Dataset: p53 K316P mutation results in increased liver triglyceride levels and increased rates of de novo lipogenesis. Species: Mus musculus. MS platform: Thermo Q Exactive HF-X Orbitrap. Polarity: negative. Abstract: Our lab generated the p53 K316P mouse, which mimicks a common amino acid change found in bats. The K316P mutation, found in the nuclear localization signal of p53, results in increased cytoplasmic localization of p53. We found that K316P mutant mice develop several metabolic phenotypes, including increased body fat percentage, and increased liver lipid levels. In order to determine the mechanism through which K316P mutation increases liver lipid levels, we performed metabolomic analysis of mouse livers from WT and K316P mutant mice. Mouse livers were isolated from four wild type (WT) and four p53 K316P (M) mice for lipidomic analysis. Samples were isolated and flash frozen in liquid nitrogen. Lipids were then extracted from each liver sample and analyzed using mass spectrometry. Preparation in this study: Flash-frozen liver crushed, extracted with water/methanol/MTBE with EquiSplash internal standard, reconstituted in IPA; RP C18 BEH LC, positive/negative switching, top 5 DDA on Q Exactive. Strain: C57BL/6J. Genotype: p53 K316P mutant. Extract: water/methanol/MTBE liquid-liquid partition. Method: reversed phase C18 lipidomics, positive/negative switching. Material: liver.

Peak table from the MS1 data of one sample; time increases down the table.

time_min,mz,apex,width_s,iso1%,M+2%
11.47,1577.2422,7.3e5,4,107,-
11.47,858.6782,5.9e5,7,-,-
11.47,894.6620,4.5e5,5,53,-
11.47,1569.2317,3.8e5,5,132,61
11.47,1642.3150,3.2e5,5,-,-
11.47,798.6578,2.8e5,5,-,-
11.47,760.5864,2.4e5,13,-,-
11.47,1091.7547,1.9e5,19,-,-
11.47,379.0005,1.6e5,8,-,-
11.47,411.0065,1.4e5,8,-,-
11.47,439.0013,1.3e5,14,-,-
11.47,355.0003,1.3e5,20,-,-
11.47,725.5119,1.2e5,8,-,-
11.47,387.0257,1.1e5,10,-,-
11.47,463.0205,1.1e5,11,-,-
11.49,979.6354,4.5e5,7,-,-
11.49,861.6547,3.3e5,8,-,-
11.49,901.6154,2.3e5,8,66,-
11.49,829.5796,2.0e5,9,-,-
11.49,451.0012,1.8e5,11,-,-
11.49,264.9907,1.8e5,24,-,-
11.49,723.5800,1.7e5,22,-,-
11.49,288.9911,1.2e5,14,-,-
11.49,523.0009,1.2e5,11,-,-
11.49,430.9945,1.1e5,8,-,-
11.49,257.0043,1.1e5,11,-,-
11.51,1173.8010,7.0e5,5,75,-
11.51,862.6105,5.0e5,20,37,-
11.51,872.6408,4.0e5,14,-,-
11.51,650.5732,3.8e5,5,-,-
11.51,1161.7349,2.4e5,14,87,-
11.51,1543.2167,1.7e5,5,-,-
11.51,806.4987,1.4e5,22,-,-
11.51,395.0132,1.2e5,18,-,-
11.51,483.0460,9.7e4,5,-,-
11.54,934.6553,7.4e5,5,67,-
11.54,820.5885,5.4e5,5,67,-
11.54,1553.2341,3.4e5,4,-,-
11.54,1580.2451,1.8e5,12,-,-
11.54,636.5951,1.8e5,8,-,-
